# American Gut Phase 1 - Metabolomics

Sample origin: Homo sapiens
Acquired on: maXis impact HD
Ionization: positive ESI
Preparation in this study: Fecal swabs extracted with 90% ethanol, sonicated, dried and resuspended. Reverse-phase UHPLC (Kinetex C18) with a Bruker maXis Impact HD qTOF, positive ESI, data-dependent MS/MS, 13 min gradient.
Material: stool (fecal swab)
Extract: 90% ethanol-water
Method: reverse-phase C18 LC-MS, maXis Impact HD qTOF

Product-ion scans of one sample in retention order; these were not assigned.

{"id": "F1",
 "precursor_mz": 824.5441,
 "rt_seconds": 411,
 "masses": [255.232,596.334,820.593,821.594,824.544],
 "heights": [3,1,2,2,100]}

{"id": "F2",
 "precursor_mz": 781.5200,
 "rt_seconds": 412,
 "masses": [779.513,781.520],
 "heights": [100,10]}

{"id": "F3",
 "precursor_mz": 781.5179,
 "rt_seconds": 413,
 "masses": [551.304,779.514,781.518],
 "heights": [1,100,10]}

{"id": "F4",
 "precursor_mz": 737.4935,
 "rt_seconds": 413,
 "masses": [507.280,735.488,737.493],
 "heights": [1,100,12]}

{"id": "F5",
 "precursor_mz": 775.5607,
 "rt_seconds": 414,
 "masses": [87.042,89.058,98.974,131.073,133.087,171.111,177.110,253.220,255.181,255.233,256.237,256.739,257.245,258.230,287.181,288.148,299.259,343.287,393.182,401.138,551.299,582.288,607.455,661.422,692.444,713.500,733.538,757.524,758.538,772.432,773.447,775.555],
 "heights": [1,5,1,2,9,1,2,2,1,100,14,1,2,1,1,1,1,1,1,1,1,1,1,1,1,1,1,6,2,1,1,17]}

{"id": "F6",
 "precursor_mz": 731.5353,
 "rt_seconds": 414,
 "masses": [89.060,133.087,177.113,255.232,256.235,507.278,713.512,714.509,731.535],
 "heights": [4,5,2,100,16,2,6,2,12]}

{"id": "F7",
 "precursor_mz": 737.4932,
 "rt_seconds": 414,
 "masses": [507.277,735.487,737.496],
 "heights": [2,100,11]}

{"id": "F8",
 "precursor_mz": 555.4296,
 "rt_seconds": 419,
 "masses": [89.060,133.086,177.113,255.232,256.235,257.244,331.172,431.339,537.399,538.404,539.408,553.334,555.428],
 "heights": [5,4,1,100,15,2,3,1,17,5,2,2,8]}

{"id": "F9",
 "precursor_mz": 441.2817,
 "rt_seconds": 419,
 "masses": [123.079,128.958,130.018,130.824,187.062,188.064,203.186,233.041,249.899,255.231,259.005,312.893,337.232,343.270,383.104,417.142,421.347,439.208,441.284],
 "heights": [3,3,4,2,2,3,3,6,2,3,2,2,2,4,3,3,4,2,100]}

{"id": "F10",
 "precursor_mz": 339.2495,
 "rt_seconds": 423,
 "masses": [95.086,110.105,125.023,231.139,277.184,300.176,337.323,339.254],
 "heights": [6,6,5,5,6,7,7,100]}

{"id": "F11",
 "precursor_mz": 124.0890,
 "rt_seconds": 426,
 "masses": [83.059,108.062,124.087],
 "heights": [3,2,100]}

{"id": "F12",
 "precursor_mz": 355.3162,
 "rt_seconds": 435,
 "masses": [75.028,77.007,85.094,89.043,99.069,107.053,109.102,131.084,141.129,147.085,148.083,151.105,173.068,184.881,196.129,245.062,252.196,253.060,274.263,296.285,309.897,313.288,331.304,331.933,332.307,333.304,349.306,350.317,353.267],
 "heights": [9,6,6,22,13,8,14,5,10,6,5,6,9,6,7,6,5,5,7,6,6,10,100,6,17,5,14,5,5]}

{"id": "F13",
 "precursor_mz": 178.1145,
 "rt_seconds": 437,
 "masses": [119.051],
 "heights": [100]}

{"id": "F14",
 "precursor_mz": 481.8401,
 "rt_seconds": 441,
 "masses": [89.061,133.083,134.089,155.095,175.093,177.111,184.892,209.179,221.139,265.165,282.813,283.265,284.268,286.098,303.152,311.146,313.069,317.126,379.990,400.703,417.093,434.917,479.261,479.312],
 "heights": [39,8,8,6,9,8,19,10,14,6,7,100,11,8,8,10,11,6,9,10,8,17,21,19]}

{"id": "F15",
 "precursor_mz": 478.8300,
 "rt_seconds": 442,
 "masses": [85.101,89.063,117.092,133.084,134.092,140.079,155.067,166.092,171.150,177.113,178.120,199.124,221.140,239.229,240.254,283.263,284.269,300.807,330.230,341.297,391.029,395.208,432.255,477.263],
 "heights": [3,5,3,11,5,4,3,6,9,3,5,4,4,5,5,100,7,4,5,3,4,5,4,3]}

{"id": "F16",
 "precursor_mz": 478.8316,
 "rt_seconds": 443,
 "masses": [89.061,110.069,175.136,177.117,199.095,199.165,226.871,237.226,271.150,283.221,283.265,285.270,299.047,330.935,365.162,376.322,417.270,470.309,476.086,477.250,478.834],
 "heights": [9,12,12,11,6,7,10,8,7,7,100,13,8,7,8,7,8,8,7,6,8]}

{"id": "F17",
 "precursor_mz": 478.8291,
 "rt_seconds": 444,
 "masses": [81.031,89.067,109.101,133.089,147.055,175.097,177.113,198.073,199.169,239.238,241.075,255.230,256.227,283.263,284.268,289.217,298.175,326.171,331.993,351.322,399.013,403.999,477.280,477.314],
 "heights": [8,8,11,12,16,7,11,9,7,19,10,46,8,100,26,7,9,10,7,8,10,7,7,20]}

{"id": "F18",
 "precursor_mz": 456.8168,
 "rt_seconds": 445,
 "masses": [89.057,113.058,207.204,239.236,249.174,255.225,278.286,283.227,283.263,284.223,284.264,303.189,317.150,319.223,326.158,348.772,415.728,419.306,441.331,442.327],
 "heights": [35,15,12,27,14,12,13,12,100,13,12,16,14,13,22,14,13,10,12,11]}

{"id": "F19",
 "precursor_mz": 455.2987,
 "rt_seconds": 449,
 "masses": [140.156,188.087,189.034,227.195,313.268,347.136,372.191,447.169,453.313,455.301],
 "heights": [8,5,6,5,7,8,5,7,5,100]}

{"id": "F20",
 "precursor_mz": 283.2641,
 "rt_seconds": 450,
 "masses": [82.069,85.028,139.079,177.103,190.871,211.124,224.206,236.099,246.229,266.215,281.136,283.265],
 "heights": [5,3,4,4,4,4,4,3,5,4,3,100]}

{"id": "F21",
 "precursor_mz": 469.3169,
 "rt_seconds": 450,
 "masses": [113.976,132.047,160.075,201.162,254.933,255.228,310.270,393.209,463.256,466.526,467.304,467.375,467.536,469.314],
 "heights": [2,2,4,2,2,2,3,3,5,3,8,3,3,100]}

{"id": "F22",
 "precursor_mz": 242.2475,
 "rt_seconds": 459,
 "masses": [85.100,151.079,190.866,213.147,224.233,228.113,242.250],
 "heights": [7,4,5,5,4,4,100]}

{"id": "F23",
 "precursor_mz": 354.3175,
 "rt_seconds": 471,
 "masses": [75.030,76.993,85.049,94.037,101.042,107.052,107.090,113.077,117.072,121.070,130.072,131.068,131.088,135.078,147.079,177.162,242.202,294.264,295.284,306.919,310.260,313.294,314.292,331.304,331.920,332.304,333.299,335.130,338.345,349.307,350.312,354.318],
 "heights": [10,8,6,7,8,8,7,6,10,11,7,5,16,13,9,6,6,6,7,12,6,81,8,100,6,28,11,8,6,9,10,55]}

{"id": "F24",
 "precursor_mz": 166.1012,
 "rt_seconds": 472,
 "masses": [83.061,124.058,124.088,125.089,149.073,151.077,166.099],
 "heights": [9,3,80,4,5,3,100]}

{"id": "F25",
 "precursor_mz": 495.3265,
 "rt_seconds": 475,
 "masses": [80.052,88.044,88.972,89.058,97.100,104.108,131.069,133.087,134.094,143.107,145.104,177.111,185.143,203.127,219.121,223.150,230.054,243.291,254.136,310.047,311.295,312.297,313.306,314.233,328.814,354.349,359.257,397.249,415.268,434.178,451.232,463.375,471.575,484.850,493.348,495.320],
 "heights": [3,4,4,20,3,2,3,7,3,3,3,14,4,3,7,3,3,3,3,3,100,14,2,2,3,3,3,2,4,4,4,3,3,3,3,100]}

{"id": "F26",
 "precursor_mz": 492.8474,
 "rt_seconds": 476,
 "masses": [89.060,133.082,144.085,187.036,195.116,243.242,260.324,265.174,267.181,267.261,274.220,311.296,312.248,312.296,333.173,465.355,475.409,484.338,490.325,491.329],
 "heights": [72,21,40,18,20,16,15,24,35,19,17,100,19,34,17,20,16,22,16,16]}

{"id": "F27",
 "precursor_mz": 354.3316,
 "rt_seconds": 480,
 "masses": [85.048,89.045,95.016,99.061,105.030,107.050,117.069,121.068,127.095,131.089,133.082,165.095,169.108,181.193,184.861,191.086,211.044,255.140,275.248,296.296,311.131,313.297,314.291,319.275,319.303,328.168,331.305,332.308,333.310,349.312,350.232,350.317,351.316],
 "heights": [3,4,4,3,4,4,10,4,2,5,6,4,3,3,2,3,3,3,4,4,4,16,6,3,4,3,100,23,3,10,2,5,2]}

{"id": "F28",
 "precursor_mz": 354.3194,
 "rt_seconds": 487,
 "masses": [77.006,98.062,99.063,111.077,127.094,129.071,131.092,177.134,198.186,247.209,295.281,313.294,327.919,331.303,332.310,333.299,338.339,349.330,350.872,354.322],
 "heights": [31,8,10,9,8,7,9,9,12,6,7,21,7,100,47,8,9,13,9,40]}

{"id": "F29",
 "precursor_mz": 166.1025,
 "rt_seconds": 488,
 "masses": [84.045,123.093,124.087,125.071,125.089,148.024,148.092],
 "heights": [20,8,100,14,6,10,10]}

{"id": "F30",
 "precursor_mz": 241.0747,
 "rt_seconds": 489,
 "masses": [85.098,141.170,186.884,197.151,203.885],
 "heights": [50,100,55,92,42]}

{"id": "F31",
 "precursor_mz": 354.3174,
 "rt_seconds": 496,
 "masses": [75.025,77.002,79.023,85.045,95.018,97.099,99.063,113.081,117.077,124.084,131.090,141.108,147.082,149.083,151.038,153.108,181.181,261.226,270.312,273.225,284.977,285.008,310.308,312.345,313.182,313.296,329.288,331.241,331.303,332.299,338.335,352.347,354.321],
 "heights": [8,8,7,5,9,7,9,12,22,9,37,6,9,8,6,11,8,7,9,6,5,6,12,8,9,24,6,9,100,7,9,12,27]}

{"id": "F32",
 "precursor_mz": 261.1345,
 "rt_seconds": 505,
 "masses": [85.104,90.020,231.025,261.132],
 "heights": [5,11,5,100]}

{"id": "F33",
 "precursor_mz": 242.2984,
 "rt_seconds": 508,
 "masses": [85.101,104.041,161.073,198.098,231.899],
 "heights": [100,32,36,22,27]}

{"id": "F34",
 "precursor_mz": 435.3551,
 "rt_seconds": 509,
 "masses": [98.984,121.104,196.971,210.914,215.988,229.003,245.071,267.175,281.066,327.009,419.404,433.295],
 "heights": [100,8,6,6,7,17,4,8,9,5,5,10]}

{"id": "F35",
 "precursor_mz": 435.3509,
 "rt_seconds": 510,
 "masses": [85.100,98.983,99.992,116.992,159.040,180.979,195.002,196.970,198.970,266.157,267.093,267.176,268.178,292.098,354.799,367.186,433.364,435.355],
 "heights": [9,100,6,9,7,15,10,6,9,5,6,5,7,5,6,4,4,14]}

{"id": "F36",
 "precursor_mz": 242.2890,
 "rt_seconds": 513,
 "masses": [122.101,183.135,199.088,201.098,242.286],
 "heights": [5,5,3,4,100]}

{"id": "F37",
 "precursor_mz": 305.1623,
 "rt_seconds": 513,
 "masses": [124.085,151.092,203.089,245.183,261.170,303.140,303.305,305.158],
 "heights": [8,12,9,6,7,13,8,100]}

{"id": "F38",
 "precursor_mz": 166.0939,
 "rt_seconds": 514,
 "masses": [83.063,107.063,123.094,124.087,140.953,148.088],
 "heights": [8,5,3,100,4,8]}

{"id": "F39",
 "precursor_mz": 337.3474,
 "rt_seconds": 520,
 "masses": [83.087,84.080,85.100,95.087,109.102,113.133,123.112,125.131,126.027,163.082,169.028,184.170,212.081,212.240,226.207,238.902,267.271,278.194,291.201,296.158,321.401,335.211,337.349],
 "heights": [10,8,8,18,11,10,12,6,6,10,6,6,6,9,15,11,6,6,11,10,11,7,100]}

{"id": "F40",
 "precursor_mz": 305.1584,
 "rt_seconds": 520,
 "masses": [92.058,131.082,139.089,151.095,188.148,195.062,207.178,227.980,262.829,264.098,305.156],
 "heights": [10,6,10,6,8,7,7,12,5,8,100]}
